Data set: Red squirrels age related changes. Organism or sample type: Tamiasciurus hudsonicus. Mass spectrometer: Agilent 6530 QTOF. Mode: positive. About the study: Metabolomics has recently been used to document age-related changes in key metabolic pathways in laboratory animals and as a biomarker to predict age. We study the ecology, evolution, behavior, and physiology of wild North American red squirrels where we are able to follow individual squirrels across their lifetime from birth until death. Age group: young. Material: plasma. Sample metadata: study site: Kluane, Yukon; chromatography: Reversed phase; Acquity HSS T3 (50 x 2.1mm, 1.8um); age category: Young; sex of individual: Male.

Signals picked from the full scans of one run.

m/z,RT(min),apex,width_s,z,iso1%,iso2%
422.762,24.35,4.6e4,4,2,56,-
832.585,24.36,5.5e4,4,1,49,-
854.566,24.36,1.8e4,4,1,52,-
764.525,24.36,1.8e4,4,1,48,-
717.592,24.36,7.8e4,3,1,43,11
410.762,24.38,4.4e4,3,2,56,-
478.330,24.38,1.7e4,6,1,27,-
804.553,24.39,2.5e5,3,1,49,-
801.541,24.39,2.0e4,3,2,99,-
782.571,24.40,1.6e6,4,1,51,14
758.571,24.49,1.7e6,7,1,48,13
780.553,24.51,2.4e5,4,1,46,-
777.541,24.51,1.9e4,4,2,93,-
398.762,24.51,4.1e4,4,2,48,-
804.552,24.51,2.1e4,4,1,67,-
792.587,24.52,2.2e4,4,1,50,25
830.568,24.54,1.6e5,4,1,50,22
423.769,24.54,2.7e4,4,2,52,-
808.586,24.55,8.1e5,4,1,53,14
746.569,24.56,3.0e4,4,1,48,14
766.542,24.56,2.0e4,4,1,50,-
784.587,24.61,1.5e6,11,1,51,14
803.557,24.61,1.8e4,7,2,101,-
806.569,24.62,2.3e5,11,1,48,-
742.545,24.62,2.8e4,5,1,45,13
411.770,24.63,3.9e4,7,2,49,-
143.959,24.64,1.9e4,5,-,-,-
753.589,24.65,3.4e4,6,1,46,13
125.986,24.65,3.2e4,5,-,-,-
820.583,24.65,2.0e4,8,1,57,29
184.985,24.65,1.6e4,4,1,7,41
731.608,24.67,2.7e5,5,1,46,11
808.586,24.69,7.5e5,4,1,51,-
766.573,24.70,1.1e5,4,1,48,-
830.567,24.70,7.9e4,5,1,53,-
369.352,24.71,1.5e5,5,1,28,4
788.567,24.71,1.7e4,4,1,45,-
834.601,24.72,1.2e5,5,1,48,14
796.587,24.73,4.5e5,4,1,49,15
818.569,24.73,6.2e4,5,1,50,-
792.588,24.73,2.7e4,4,1,53,-
734.572,24.74,2.0e5,4,1,45,11
756.554,24.75,3.3e4,5,1,45,-
742.572,24.76,1.9e4,4,1,46,-
125.986,24.76,4.0e4,8,-,-,-
84.960,24.77,1.7e4,8,-,-,-
772.588,24.78,5.1e5,4,1,48,13
794.570,24.78,1.2e5,4,1,49,-
832.583,24.78,4.8e4,8,-,-,-
143.959,24.78,2.5e4,8,-,-,-
405.771,24.78,2.5e4,4,2,50,-
184.985,24.78,2.2e4,8,1,8,37
168.982,24.78,1.8e4,9,1,19,4
833.586,24.81,2.4e4,8,-,-,-
810.602,24.81,2.1e5,9,1,50,15
411.769,24.82,3.0e4,5,2,49,-
768.590,24.84,1.1e5,4,1,46,14
790.571,24.84,2.4e4,4,1,68,-
757.621,24.85,3.1e4,4,-,-,-
744.591,24.88,3.6e4,6,1,50,15
760.587,24.91,1.7e6,6,1,49,13
782.569,24.93,2.7e5,8,1,47,-
779.557,24.93,2.3e4,5,2,95,-
399.769,24.94,4.6e4,5,2,47,-
780.575,24.94,2.3e4,5,1,40,-
478.330,24.94,2.0e4,8,1,26,6
84.960,24.96,1.6e4,7,-,-,-
794.607,24.98,1.9e5,5,1,50,15
816.585,24.98,4.5e4,5,1,52,19
834.602,24.99,6.0e5,4,1,54,17
856.584,24.99,1.5e5,4,1,53,16
436.777,24.99,2.7e4,4,2,57,-
143.959,25.00,2.3e4,7,-,-,-
125.986,25.01,3.9e4,7,1,5,-
168.982,25.01,1.7e4,7,1,16,-
792.569,25.01,3.1e4,4,1,53,-
184.985,25.01,2.0e4,7,-,-,-
770.605,25.02,5.0e4,4,1,46,17
798.600,25.02,3.8e4,4,1,51,19
745.620,25.02,3.0e4,4,1,47,12
808.582,25.03,8.2e4,3,1,52,-
832.582,25.04,1.3e5,4,1,52,-
424.777,25.04,2.0e4,3,2,52,-
810.601,25.06,1.3e6,5,1,53,15
786.603,25.19,1.5e6,8,1,50,14
744.557,25.20,5.1e4,5,1,44,12
805.574,25.21,1.7e4,6,2,93,-
808.585,25.22,2.2e5,9,1,49,-
412.778,25.23,4.2e4,9,2,51,-
832.584,25.23,3.8e4,11,1,52,-
836.617,25.24,8.9e4,5,1,53,18
858.599,25.24,2.5e4,5,1,53,22
774.602,25.29,1.7e5,5,1,47,13
796.589,25.30,6.2e4,6,1,47,16
143.959,25.35,4.3e4,11,-,-,-
818.604,25.35,2.9e4,5,1,57,-
770.604,25.35,2.2e4,5,1,50,20
184.985,25.36,3.8e4,11,1,7,39
168.982,25.36,3.1e4,11,1,19,-
728.559,25.36,2.2e4,5,1,45,13
776.564,25.37,3.3e4,4,1,48,17
824.614,25.37,2.1e4,5,1,55,21
768.588,25.38,2.4e4,5,1,46,-
746.606,25.39,6.9e4,5,1,46,13
781.618,25.40,1.9e4,7,1,61,-
834.599,25.41,2.1e5,12,1,50,-
425.785,25.41,3.8e4,11,2,52,-
812.618,25.42,8.7e5,10,1,53,15
759.638,25.42,1.3e5,6,1,49,13
836.617,25.46,3.3e5,6,1,51,15
858.598,25.46,6.9e4,6,1,55,-
794.602,25.47,4.7e4,6,1,51,-
639.497,25.51,1.7e4,5,1,44,12
752.560,25.51,1.0e5,5,1,47,13
774.545,25.52,2.6e4,4,1,53,-
824.617,25.53,4.8e4,6,1,51,17
846.597,25.53,1.6e4,6,1,56,-
762.602,25.54,1.1e5,5,1,46,12
685.436,25.54,2.1e4,5,1,44,14
784.584,25.55,4.1e4,6,-,-,-
785.598,25.55,2.1e4,5,-,-,-
770.603,25.56,2.2e4,6,1,52,-
778.575,25.57,1.8e4,5,1,47,26
728.560,25.59,8.5e4,5,1,44,12
750.542,25.59,3.3e4,5,1,46,-
800.616,25.60,1.3e5,6,1,47,14
822.603,25.60,6.2e4,6,1,49,-
145.955,25.62,1.7e4,14,-,-,-
84.960,25.63,3.2e4,14,-,-,-
818.603,25.66,8.0e4,4,1,52,20
796.622,25.66,1.7e5,5,1,52,14
754.575,25.70,5.1e4,5,1,46,13
413.785,25.70,4.3e4,11,2,52,-
810.600,25.71,2.4e5,13,1,50,-
506.361,25.71,1.7e4,11,1,31,7
807.591,25.71,1.9e4,8,2,95,-
788.618,25.73,1.3e6,7,1,51,14
772.623,25.75,1.2e5,7,1,49,13
746.571,25.76,1.7e4,6,1,48,14
838.633,25.76,5.2e4,7,1,52,16
730.576,25.78,7.9e4,6,1,48,13
752.557,25.80,2.5e4,5,1,44,-
811.637,25.81,1.1e5,3,1,45,13
833.648,25.84,2.9e4,5,-,-,-
834.641,25.84,1.8e4,6,-,-,-
773.650,25.93,2.7e4,7,1,52,15
795.630,25.94,1.8e4,7,-,-,-
615.497,25.95,1.3e5,5,1,41,9
814.632,25.99,2.1e5,8,1,52,15
836.614,26.00,1.7e5,8,1,52,27
426.792,26.00,2.1e4,11,2,54,-
860.612,26.03,2.0e4,7,1,58,24
665.512,26.08,2.8e4,6,1,45,12
616.565,26.19,2.0e4,7,1,47,11
641.513,26.22,7.0e5,6,1,43,10
636.557,26.22,4.9e4,6,1,44,11
601.520,26.22,3.3e4,5,1,44,16
569.370,26.22,2.4e4,6,1,37,17
653.480,26.27,3.0e4,5,1,42,14
802.632,26.28,2.4e4,8,1,55,20
730.575,26.28,2.0e4,7,1,42,15
369.352,26.35,1.6e4,26,-,-,-
637.488,26.36,2.8e4,5,1,39,15
695.575,26.39,5.3e4,11,1,51,14
669.560,26.39,3.6e4,12,1,51,15
927.742,26.40,1.7e4,22,-,-,-
796.620,26.48,3.5e4,6,1,49,-
774.638,26.48,3.4e4,8,1,52,16
787.670,26.49,1.4e5,7,1,51,14
809.652,26.50,1.2e5,6,1,51,15
413.312,26.50,1.8e4,8,2,63,-
732.591,26.51,2.0e4,6,1,49,13
812.616,26.60,2.6e4,7,-,-,-
790.633,26.60,2.5e4,7,1,46,17
813.685,26.63,1.3e5,7,1,52,14
835.668,26.63,1.2e5,6,1,51,15
426.320,26.64,1.9e4,7,2,53,-
617.514,26.78,2.5e5,6,1,40,9
901.727,26.78,2.5e4,36,1,65,-
577.520,26.79,1.6e4,6,1,41,13
816.649,26.82,3.2e4,10,1,55,18
667.528,26.91,3.2e4,7,1,46,-
643.530,27.10,4.7e5,7,1,42,10
638.573,27.10,2.5e4,7,1,48,13
603.536,27.11,2.8e4,6,1,44,14
667.538,27.12,3.0e4,7,1,44,-
801.686,27.17,6.3e4,10,1,50,15
823.669,27.18,3.6e4,6,1,50,17
842.665,27.45,1.7e4,9,1,57,21
669.552,27.56,3.6e4,20,1,45,13
644.596,27.59,4.8e4,7,1,45,13
670.603,27.80,2.5e4,8,1,45,13
953.759,27.86,2.2e4,75,1,68,28
837.683,27.97,4.0e4,7,1,54,16
815.702,27.99,8.8e4,11,1,52,15
899.789,28.18,1.9e4,66,-,-,-
898.787,28.23,2.9e4,67,-,-,-
903.744,28.26,2.9e5,71,1,63,21
645.545,28.43,1.2e5,8,1,41,10
636.630,28.49,2.6e4,8,1,45,12
658.612,28.50,3.6e4,8,1,47,11
672.580,29.09,1.3e5,58,-,-,-
673.582,29.23,3.3e4,55,-,-,-
673.613,29.59,4.9e4,8,1,20,-
672.599,29.60,1.4e5,9,-,-,-
650.646,29.60,2.8e4,9,1,45,13
